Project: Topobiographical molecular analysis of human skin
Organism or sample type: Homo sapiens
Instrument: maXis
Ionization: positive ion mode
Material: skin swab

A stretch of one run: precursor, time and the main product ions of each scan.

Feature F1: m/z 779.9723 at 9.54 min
698.486:1.00  698.991:0.55  699.488:0.33  696.010:0.29  697.012:0.20  696.505:0.18  778.029:0.16  227.197:0.12  256.237:0.11  383.301:0.10  699.988:0.10  204.153:0.10  293.901:0.09  695.576:0.08

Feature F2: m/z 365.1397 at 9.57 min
365.136:1.00  243.100:0.02  162.906:0.02  142.941:0.01  315.720:0.01  363.281:0.01  90.973:0.01  158.968:0.01  289.250:0.01  320.288:0.01  351.223:0.01  163.074:0.01  141.112:0.01

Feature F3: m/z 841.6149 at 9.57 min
839.135:1.00  838.633:0.65  841.615:0.61  839.633:0.51  173.153:0.24  837.942:0.18  227.204:0.17  231.194:0.17  838.289:0.16  838.945:0.13  795.560:0.12  115.109:0.11  174.163:0.10  839.284:0.10

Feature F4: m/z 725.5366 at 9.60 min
723.052:1.00  722.551:0.87  725.529:0.65  723.553:0.44  231.195:0.12  115.111:0.07  298.741:0.06  714.042:0.06  173.154:0.06  714.534:0.05  233.173:0.05  722.319:0.05  716.532:0.04  723.677:0.04

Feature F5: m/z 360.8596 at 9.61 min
163.076:1.00  105.032:0.25  343.155:0.24  192.947:0.20  107.967:0.12  344.146:0.10  325.205:0.09  226.942:0.08  252.896:0.08  137.037:0.07  221.113:0.07  274.916:0.07  164.079:0.06  277.923:0.06

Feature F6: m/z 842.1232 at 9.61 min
839.134:1.00  839.640:0.90  838.632:0.83  842.116:0.48  840.144:0.33  115.111:0.16  231.194:0.12  840.568:0.10  233.179:0.09  840.231:0.09  273.181:0.09  117.092:0.08  349.228:0.08  837.969:0.07

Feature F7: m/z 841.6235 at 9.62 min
839.137:1.00  838.631:0.75  841.614:0.60  839.636:0.52  117.089:0.21  173.155:0.18  231.194:0.18  115.113:0.17  838.277:0.10  233.174:0.08  99.080:0.08  174.149:0.08  837.607:0.08  175.136:0.07

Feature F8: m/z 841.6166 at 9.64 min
839.137:1.00  838.634:0.71  841.613:0.62  839.636:0.44  173.153:0.17  117.094:0.14  233.173:0.10  175.132:0.07  115.112:0.07  231.193:0.07  837.608:0.06  484.357:0.06  659.466:0.06  837.934:0.05

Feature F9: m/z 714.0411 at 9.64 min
714.036:1.00  173.156:0.36  115.112:0.32  298.741:0.23  117.090:0.20  711.223:0.18  711.552:0.18  231.193:0.17  327.757:0.16  233.178:0.15  269.721:0.15  711.889:0.15  232.201:0.14  711.029:0.14

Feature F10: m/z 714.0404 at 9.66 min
714.037:1.00  173.154:0.41  328.267:0.23  231.193:0.22  115.112:0.19  233.174:0.19  298.745:0.18  289.235:0.14  347.278:0.13  414.815:0.13  175.142:0.12  711.562:0.12  117.091:0.12  270.222:0.12

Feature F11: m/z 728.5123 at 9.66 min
725.532:1.00  725.030:0.62  726.032:0.57  728.508:0.24  726.536:0.21  173.153:0.08  231.194:0.03  115.111:0.03  117.091:0.02  330.235:0.02  427.301:0.02  724.551:0.02  717.022:0.02  445.313:0.02

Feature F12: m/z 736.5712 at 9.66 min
736.565:1.00  734.014:0.34  733.512:0.34  173.152:0.21  117.091:0.20  734.521:0.20  115.112:0.19  733.011:0.16  733.226:0.12  652.912:0.12  418.987:0.12  730.764:0.11  157.123:0.10  175.165:0.10

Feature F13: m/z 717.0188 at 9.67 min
714.039:1.00  714.541:0.86  173.152:0.32  715.041:0.28  717.018:0.28  115.111:0.27  269.723:0.25  231.196:0.25  117.091:0.22  328.261:0.15  233.175:0.14  298.741:0.13  301.214:0.12  232.195:0.11

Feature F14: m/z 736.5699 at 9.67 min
736.567:1.00  733.513:0.29  733.015:0.26  734.018:0.24  734.514:0.16  117.093:0.11  735.031:0.10  173.154:0.09  725.526:0.08  233.177:0.07  732.899:0.06  732.565:0.05  438.794:0.05  734.215:0.05

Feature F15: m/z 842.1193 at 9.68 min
839.137:1.00  838.635:0.77  839.639:0.56  842.116:0.53  840.141:0.19  173.153:0.17  115.111:0.15  117.091:0.14  727.506:0.10  185.131:0.09  231.192:0.08  369.271:0.07  429.280:0.07  115.073:0.07

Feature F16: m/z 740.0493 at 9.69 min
737.066:1.00  737.571:0.58  736.566:0.52  738.075:0.20  737.500:0.18  736.499:0.18  115.110:0.13  738.005:0.12  740.045:0.12  728.552:0.11  728.044:0.10  736.984:0.10  228.202:0.07  399.811:0.07

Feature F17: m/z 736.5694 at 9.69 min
736.568:1.00  734.019:0.23  733.015:0.21  733.520:0.21  173.154:0.08  117.091:0.08  734.513:0.05  174.157:0.05  733.863:0.04  233.173:0.04  284.815:0.04  365.132:0.04  667.066:0.04  197.127:0.03

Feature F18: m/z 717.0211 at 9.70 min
173.153:1.00  714.539:0.90  714.035:0.90  715.038:0.47  269.718:0.42  115.112:0.41  231.194:0.39  717.016:0.37  117.092:0.32  289.237:0.31  233.173:0.27  298.740:0.26  327.760:0.18  174.155:0.16

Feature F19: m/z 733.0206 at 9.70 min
733.014:1.00  729.011:0.31  729.517:0.22  173.156:0.19  115.113:0.15  730.542:0.13  728.505:0.13  730.013:0.12  175.137:0.09  231.195:0.08  505.332:0.08  117.091:0.08  724.510:0.08  311.299:0.07

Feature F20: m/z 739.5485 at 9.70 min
736.565:1.00  737.070:0.85  737.568:0.62  739.548:0.44  736.491:0.15  735.997:0.14  173.153:0.13  117.091:0.09  735.497:0.08  737.514:0.08  738.005:0.08  175.128:0.07  729.559:0.07  736.990:0.07

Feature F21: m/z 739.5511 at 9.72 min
737.067:1.00  736.567:0.93  737.570:0.62  739.543:0.50  735.997:0.16  736.500:0.11  737.002:0.11  173.153:0.09  735.490:0.08  233.176:0.08  735.151:0.05  736.780:0.04  735.259:0.04  727.983:0.04

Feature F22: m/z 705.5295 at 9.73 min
365.133:1.00  173.153:0.46  231.196:0.20  703.170:0.19  702.819:0.17  366.137:0.16  115.109:0.15  289.233:0.14  702.505:0.13  233.170:0.13  320.738:0.11  437.346:0.11  703.884:0.11  100.026:0.11

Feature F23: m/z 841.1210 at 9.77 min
839.135:1.00  841.113:0.63  838.635:0.61  173.154:0.16  117.091:0.09  175.134:0.05  115.113:0.05  838.294:0.05  233.175:0.04  231.196:0.04  727.509:0.04  269.714:0.03  837.606:0.03  837.946:0.03

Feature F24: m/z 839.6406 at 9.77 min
839.638:1.00  173.154:0.58  117.091:0.28  115.114:0.28  157.120:0.20  837.947:0.19  233.173:0.18  175.133:0.15  836.294:0.15  231.193:0.14  837.622:0.13  836.978:0.13  835.973:0.12  387.277:0.11

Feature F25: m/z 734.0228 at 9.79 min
734.019:1.00  115.111:0.43  173.155:0.34  117.093:0.25  116.116:0.19  347.277:0.19  724.504:0.17  731.226:0.17  227.197:0.17  730.914:0.17  137.104:0.16  270.974:0.16  99.074:0.15  118.093:0.15

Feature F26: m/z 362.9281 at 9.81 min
226.952:1.00  158.963:0.97  163.076:0.89  105.033:0.57  107.966:0.51  293.128:0.29  126.972:0.26  129.983:0.26  243.097:0.26  360.353:0.21  361.142:0.18

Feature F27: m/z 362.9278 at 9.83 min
163.075:1.00  164.077:0.44  107.968:0.40  158.964:0.34  243.105:0.26  226.953:0.25  106.038:0.18  272.876:0.18  157.102:0.17  149.132:0.16  360.169:0.16  361.192:0.14  105.037:0.13

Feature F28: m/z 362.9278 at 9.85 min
226.955:1.00  163.073:0.92  158.962:0.70  107.966:0.58  105.033:0.55  164.073:0.52  361.367:0.48  192.954:0.32

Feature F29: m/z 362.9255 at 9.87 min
163.076:1.00  226.950:0.64  158.966:0.60  164.080:0.57  105.036:0.42  106.034:0.24  228.881:0.22  107.963:0.21  198.122:0.21

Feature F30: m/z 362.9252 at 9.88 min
163.074:1.00  226.951:0.52  105.034:0.26  293.870:0.26  343.158:0.26  337.882:0.24  90.977:0.23  164.076:0.23  192.002:0.23  227.950:0.23  280.089:0.23  336.914:0.23

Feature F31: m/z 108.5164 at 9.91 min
99.512:1.00  108.518:0.53  90.507:0.24  98.960:0.08  106.517:0.07  98.015:0.05
